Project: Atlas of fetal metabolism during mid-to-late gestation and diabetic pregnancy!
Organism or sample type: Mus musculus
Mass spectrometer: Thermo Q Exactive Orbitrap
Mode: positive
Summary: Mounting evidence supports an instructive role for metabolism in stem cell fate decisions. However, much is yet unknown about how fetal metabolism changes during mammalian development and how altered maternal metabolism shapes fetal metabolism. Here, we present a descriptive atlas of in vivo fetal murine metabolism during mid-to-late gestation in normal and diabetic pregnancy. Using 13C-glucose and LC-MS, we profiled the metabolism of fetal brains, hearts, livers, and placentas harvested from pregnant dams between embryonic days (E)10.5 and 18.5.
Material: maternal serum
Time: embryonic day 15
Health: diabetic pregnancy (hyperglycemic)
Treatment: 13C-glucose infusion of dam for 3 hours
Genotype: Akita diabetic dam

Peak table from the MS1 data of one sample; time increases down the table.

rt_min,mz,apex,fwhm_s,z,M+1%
2.22,210.109,1.3e5,49,-,-
2.22,137.081,1.3e5,24,-,-
2.22,870.752,9.4e4,30,-,-
2.22,328.339,8.7e4,39,-,-
2.27,173.128,2.4e5,24,-,-
2.27,183.112,1.3e5,30,-,-
2.27,896.766,1.2e5,33,-,-
2.27,924.795,1.0e5,43,-,-
2.27,461.336,1.0e5,24,-,-
2.27,245.037,9.6e4,12,-,-
2.32,100.076,3.8e5,33,-,-
2.32,280.139,2.9e5,27,-,-
2.32,282.233,2.3e5,18,-,-
2.32,223.153,1.5e5,30,-,-
2.32,132.102,9.7e4,40,-,-
2.32,690.616,8.6e4,27,-,-
2.32,199.180,8.0e4,311,-,-
2.37,282.407,3.8e5,18,-,-
2.37,86.060,2.6e5,24,-,-
2.37,162.058,2.2e5,55,-,-
2.37,280.391,2.0e5,24,-,-
2.37,218.175,1.9e5,34,-,-
2.37,190.049,1.7e5,43,-,-
2.37,192.131,1.4e5,15,-,-
2.37,280.295,1.0e5,12,-,-
2.37,283.337,9.6e4,30,-,-
2.37,400.243,9.2e4,140,-,-
2.37,283.231,8.8e4,34,-,-
2.37,367.331,8.7e4,12,-,-
2.37,280.237,8.6e4,21,-,-
2.37,298.096,8.5e4,31,-,-
2.37,902.811,7.9e4,49,-,-
2.37,467.177,6.8e4,15,-,-
2.37,804.549,6.4e4,34,-,-
2.37,220.107,6.2e4,37,-,-
2.42,332.330,1.5e5,40,-,-
2.42,202.053,6.8e4,40,-,-
2.47,420.317,6.3e4,279,-,-
2.47,283.157,5.9e4,31,-,-
2.47,878.805,5.6e4,46,-,-
2.52,160.096,3.1e5,69,-,-
2.52,404.326,2.8e5,25,-,-
2.52,150.058,2.6e5,31,-,-
2.52,154.097,1.7e5,31,-,-
2.52,124.097,7.0e4,34,-,-
2.52,243.097,6.8e4,31,-,-
2.57,282.220,1.6e5,21,-,-
2.57,402.310,1.0e5,18,-,-
2.57,124.052,9.0e4,25,-,-
2.57,280.207,9.0e4,34,-,-
2.57,175.047,8.1e4,25,-,-
2.57,159.112,7.5e4,62,-,-
2.62,304.299,3.7e5,46,1,25
2.62,282.325,2.1e5,56,-,-
2.62,130.086,1.9e5,34,-,-
2.62,123.040,1.6e5,25,-,-
2.62,136.039,1.4e5,28,-,-
2.62,123.019,1.2e5,25,-,-
2.62,280.309,1.2e5,34,-,-
2.62,127.050,7.9e4,37,-,-
2.62,192.187,3.7e4,25,-,-
2.67,154.049,2.3e5,28,-,-
2.67,176.037,9.6e4,75,-,-
2.67,123.071,9.2e4,28,-,-
2.67,291.191,7.8e4,34,-,-
2.67,248.168,6.0e4,31,-,-
2.67,177.065,5.8e4,25,-,-
2.67,262.023,4.6e4,28,-,-
2.67,329.004,3.6e4,120,-,-
2.72,309.325,8.7e4,40,-,-
2.72,434.336,8.5e4,28,-,-
2.72,153.059,4.5e4,22,-,-
2.72,237.133,4.0e4,28,-,-
2.72,691.619,3.2e4,19,-,-
2.72,269.089,2.9e4,16,-,-
2.78,116.071,1.7e5,41,-,-
2.78,190.086,1.7e5,40,-,-
2.78,231.133,1.3e5,56,-,-
2.78,206.084,7.0e4,28,-,-
2.78,380.086,5.5e4,43,-,-
2.78,170.081,4.9e4,54,-,-
2.78,383.216,4.8e4,122,-,-
2.78,201.102,4.6e4,25,-,-
2.78,232.117,3.6e4,107,-,-
2.83,190.107,3.7e5,153,-,-
2.83,188.091,2.7e5,52,-,-
2.83,178.053,1.3e5,46,-,-
2.83,200.139,9.6e4,34,-,-
2.83,123.091,8.0e4,25,-,-
2.83,130.065,8.0e4,50,-,-
2.83,144.982,7.3e4,132,-,-
2.83,211.144,5.8e4,50,-,-
2.83,123.060,5.4e4,19,-,-
2.88,144.065,2.5e5,50,-,-
2.88,142.086,1.3e5,41,-,-
2.88,271.074,1.3e5,37,-,-
2.88,139.050,1.1e5,76,-,-
2.88,212.013,7.2e4,94,-,-
2.88,85.065,5.1e4,31,-,-
2.93,212.129,7.3e4,59,-,-
2.93,297.144,5.4e4,53,-,-
2.93,252.143,2.8e4,98,-,-
2.98,148.133,2.0e5,37,-,-
2.98,109.032,1.2e5,28,-,-
2.98,151.061,1.1e5,41,-,-
2.98,828.548,3.2e4,19,-,-
2.98,378.070,2.8e4,37,-,-
2.98,178.089,2.5e4,41,-,-
3.03,168.065,2.3e5,31,-,-
3.03,286.102,1.9e5,38,-,-
3.03,281.294,9.9e4,50,-,-
3.03,154.060,8.0e4,41,-,-
3.03,282.310,7.1e4,22,-,-
3.03,282.242,6.7e4,16,-,-
3.03,240.101,5.8e4,31,-,-
3.03,313.174,4.9e4,107,-,-
3.03,113.035,4.3e4,37,-,-
3.03,150.055,3.6e4,22,-,-
3.03,102.091,3.2e4,126,-,-
3.03,905.592,3.1e4,12,-,-
3.03,236.072,2.9e4,130,-,-
3.03,175.115,2.4e4,31,-,-
3.08,232.154,3.0e5,50,1,12
3.08,212.103,8.7e4,38,-,-
3.08,172.152,6.6e4,78,-,-
3.08,168.101,5.7e4,41,-,-
3.08,212.083,5.4e4,41,-,-
3.08,352.245,3.3e4,19,-,-
3.08,165.113,3.3e4,104,-,-
3.08,870.751,2.6e4,22,-,-
3.14,169.060,1.2e5,47,-,-
3.14,280.279,7.3e4,34,-,-
3.14,276.195,7.3e4,129,-,-
3.14,192.065,6.6e4,44,-,-
3.14,282.252,4.7e4,25,-,-
3.14,136.075,3.6e4,50,-,-
3.14,261.221,3.5e4,22,-,-
3.14,377.144,3.1e4,28,-,-
3.14,224.110,3.0e4,32,-,-
3.14,212.105,2.9e4,22,-,-
3.14,254.102,2.8e4,38,-,-
3.14,83.085,2.6e4,16,-,-
3.19,283.103,9.7e4,37,-,-
3.19,113.071,5.0e4,34,-,-
3.19,134.081,4.9e4,41,-,-
3.19,243.083,3.8e4,38,-,-
3.19,128.070,3.7e4,107,-,-
3.19,164.066,2.7e4,82,-,-
3.19,145.097,2.6e4,51,-,-
3.24,212.062,6.6e4,66,-,-
3.24,228.062,6.2e4,28,-,-
3.24,276.180,4.7e4,66,-,-
3.24,229.235,4.4e4,35,-,-
3.24,526.376,2.8e4,25,-,-
3.24,425.155,2.5e4,13,-,-
3.24,139.075,2.4e4,32,-,-
3.24,316.211,2.2e4,13,-,-
3.30,223.107,2.4e5,38,-,-
3.30,242.099,1.1e5,41,-,-
3.30,150.112,5.9e4,38,-,-
3.30,160.075,5.2e4,35,-,-
3.30,238.128,4.7e4,41,-,-
3.30,203.091,4.0e4,41,-,-
3.30,244.036,3.9e4,25,-,-
3.30,101.071,3.3e4,176,-,-
3.30,182.081,3.0e4,41,-,-
3.30,325.247,2.7e4,16,-,-
3.30,219.018,2.1e4,22,-,-
3.35,224.091,3.8e5,50,1,14
3.35,217.118,1.6e5,54,-,-
3.35,188.070,8.2e4,44,-,-
3.35,246.073,3.3e4,35,-,-
3.35,268.103,3.1e4,38,-,-
3.35,228.268,3.1e4,44,-,-
3.40,309.143,6.5e4,38,-,-
3.40,364.219,2.8e4,12,-,-
3.40,327.154,2.4e4,19,-,-
3.40,323.180,2.2e4,22,-,-
3.40,157.097,2.2e4,76,-,-
3.45,212.126,7.3e4,44,-,-
3.45,257.112,5.5e4,41,-,-
3.45,234.150,4.9e4,41,-,-
3.45,237.123,3.8e4,35,-,-
3.45,197.128,3.0e4,48,-,-
3.45,231.083,2.1e4,32,-,-
3.45,217.179,1.9e4,60,-,-
3.45,134.043,1.8e4,19,-,-
3.51,248.069,8.6e4,19,-,-
3.51,151.086,8.0e4,22,-,-
3.51,257.980,6.5e4,22,-,-
3.51,156.042,4.8e4,16,-,-
3.51,230.102,4.8e4,66,-,-
3.51,212.101,4.3e4,50,-,-
3.51,231.043,3.1e4,16,-,-
3.51,340.101,2.9e4,41,-,-
3.51,207.123,2.9e4,110,-,-
3.51,253.024,2.5e4,13,-,-
3.51,184.096,2.2e4,41,-,-
3.51,242.138,2.1e4,13,-,-
3.51,183.101,2.0e4,29,-,-
